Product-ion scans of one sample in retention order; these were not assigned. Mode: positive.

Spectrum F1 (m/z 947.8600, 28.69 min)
577.8599 30
579.4095 38
580.6166 51
581.4763 34
591.6308 35
600.6225 47
603.4214 31
605.4879 75
606.6484 31
623.6066 77
625.7096 45
641.4084 33
643.5599 48
645.7079 48
646.5248 38
649.4422 30
650.4440 35
663.7424 85
665.6935 48
666.7270 75
667.5978 100
668.6769 32
674.6992 36
808.5396 35
887.9890 40
901.6273 49
930.0411 51
930.9526 52

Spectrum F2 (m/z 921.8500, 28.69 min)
311.3710 21
317.7080 17
576.2491 26
577.7229 24
579.6339 20
597.6028 18
603.5176 23
605.6721 14
615.7285 16
620.6802 37
621.4438 20
622.5960 15
623.5989 18
625.6752 71
637.6437 32
639.6517 100
640.5493 35
641.6169 23
647.8333 15
649.7661 33
651.5893 26
665.6774 16
666.7001 39
697.1292 14
697.7603 20
863.9448 18
903.8297 46
904.8115 38

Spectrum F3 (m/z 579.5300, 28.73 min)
123.0860 16
125.0999 6
135.1184 4
137.0972 22
149.1139 3
151.1248 18
165.1475 10
179.2017 4
221.2576 12
239.1881 100
240.2048 13
247.1977 8
248.2507 8
249.2630 14
265.2539 32
266.2701 29
267.2644 66
295.2607 3
297.2853 4
313.2716 6
314.2757 8
321.3034 5
322.3651 6
323.2945 5
504.5839 5

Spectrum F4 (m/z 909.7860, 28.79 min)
597.4670 1
599.5405 1
603.4780 2
605.5352 3
606.5822 1
607.6398 1
625.5195 27
626.5483 5
627.5093 27
628.4929 5
629.5161 5
630.5324 1
653.5300 2
909.7816 100

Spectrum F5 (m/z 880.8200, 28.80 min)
551.5414 8
577.5541 23
578.5989 68
579.5940 100
580.5981 70
581.6038 77
599.6079 6
605.6706 19
606.6233 67
607.6003 94
625.6667 3
863.8562 15

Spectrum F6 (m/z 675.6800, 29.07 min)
305.1864 79
306.1947 100
307.1972 41
369.3768 10
370.4268 5
371.4205 3
675.6818 14

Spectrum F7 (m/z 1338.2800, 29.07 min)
342.1019 3
680.7678 100
772.2656 3
840.7978 6
847.7082 3
875.9644 6
897.4462 7
965.8798 9
1008.0546 16
1177.3151 10
1205.9233 8
1215.1782 7
1226.0583 5
1238.8707 4
1269.9135 9
1274.3339 7
1277.5800 8
1278.3890 11
1284.9984 21
1292.2068 3
1303.0914 12
1305.1510 7
1308.8055 14
1320.6527 28

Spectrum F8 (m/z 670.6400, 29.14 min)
257.3145 2
289.2846 4
301.1999 2
303.2603 100
311.1164 3
354.3320 3
359.4016 6
370.3584 89
418.0947 2
427.3820 4
457.3795 2
479.4895 3
499.5085 6
539.1715 3
611.9243 6
615.6838 6
626.6630 4
634.9277 5
651.6940 3
652.5909 12
653.5805 14
654.9647 3

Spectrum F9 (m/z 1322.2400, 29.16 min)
670.2804 34
1069.8297 67
1177.8300 100
1232.4465 55
1272.9624 41
1286.5903 25
1298.8757 20
1304.5182 70

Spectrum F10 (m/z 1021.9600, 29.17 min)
369.3236 71
370.3237 100
371.3658 21
649.7722 7
650.7378 17
651.6378 22
652.6261 34
653.7460 36
664.6479 8
665.6836 6
690.6791 17
691.7843 15
698.7574 5
699.7021 12
704.7867 7
705.7025 8
718.7535 8
719.8408 6
724.8478 6
725.7198 7
732.7295 17
733.7298 24
737.7064 5
738.7953 31
739.7925 39
745.7944 12
759.8406 7
813.8635 6

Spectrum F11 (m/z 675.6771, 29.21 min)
305.2012 70
306.2094 100
307.2122 41
369.2666 2
370.3296 7
371.4601 3

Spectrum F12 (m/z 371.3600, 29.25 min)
135.0735 40
136.1448 43
147.1080 41
148.0796 44
149.1082 49
161.0999 66
162.1064 89
163.1622 57
189.1210 38
190.1768 57
203.2076 38
204.2054 54
205.1886 40
216.2550 58
217.1870 40
220.2134 39
230.1526 40
234.2144 72
235.2171 51
244.2004 100
245.2039 90
258.2257 61
259.2809 77
260.2484 56
261.2986 57
274.2563 43
288.2814 62
289.2610 73

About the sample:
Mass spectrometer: LTQ Velos ETD
Run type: pooled QC
Method: LC-MS/MS lipidomics positive mode
Data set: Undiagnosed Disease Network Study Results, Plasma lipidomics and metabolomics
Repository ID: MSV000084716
